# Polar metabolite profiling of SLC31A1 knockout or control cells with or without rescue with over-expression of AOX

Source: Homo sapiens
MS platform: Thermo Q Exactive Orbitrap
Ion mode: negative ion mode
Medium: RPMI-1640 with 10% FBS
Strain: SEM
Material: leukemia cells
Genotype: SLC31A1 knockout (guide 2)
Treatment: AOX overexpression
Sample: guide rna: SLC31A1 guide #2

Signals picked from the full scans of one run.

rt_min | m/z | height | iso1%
14.74 | 413.959 | 1.2e5 | 22
14.75 | 128.035 | 7.8e5 | -
14.75 | 89.024 | 6.7e5 | -
14.75 | 213.982 | 5.8e5 | 7
14.75 | 117.019 | 4.1e5 | -
14.77 | 444.948 | 1.1e5 | 23
14.77 | 238.892 | 7.9e4 | -
14.79 | 275.041 | 1.5e5 | -
14.82 | 121.030 | 3.2e5 | 8
14.82 | 417.068 | 1.5e5 | -
14.98 | 503.049 | 1.0e5 | 20
15.01 | 91.022 | 3.4e5 | -
15.03 | 382.966 | 9.4e4 | 15
15.06 | 141.002 | 1.8e5 | -
15.11 | 335.008 | 1.7e5 | 14
15.11 | 228.999 | 1.2e5 | -
15.15 | 479.068 | 1.1e5 | 23
15.16 | 89.024 | 5.6e5 | -
15.26 | 89.024 | 5.5e5 | -
15.34 | 89.024 | 5.8e5 | -
15.45 | 117.019 | 3.6e5 | 6
15.45 | 91.022 | 3.2e5 | -
15.47 | 127.004 | 4.4e5 | -
15.47 | 363.978 | 2.1e5 | 12
15.50 | 231.975 | 1.1e5 | -
15.57 | 80.965 | 6.0e5 | -
15.57 | 91.022 | 3.5e5 | -
15.63 | 406.903 | 1.7e5 | 22
15.68 | 135.030 | 1.1e6 | -
15.68 | 135.945 | 9.3e4 | -
15.70 | 213.004 | 8.1e4 | -
15.83 | 381.988 | 9.3e4 | -
15.83 | 166.055 | 1.1e5 | -
15.86 | 154.948 | 3.3e5 | -
15.89 | 89.024 | 5.6e5 | -
15.89 | 232.925 | 1.6e5 | -
15.94 | 123.999 | 2.2e5 | -
15.96 | 135.030 | 1.2e6 | -
15.99 | 89.024 | 5.8e5 | -
15.99 | 533.059 | 9.1e4 | -
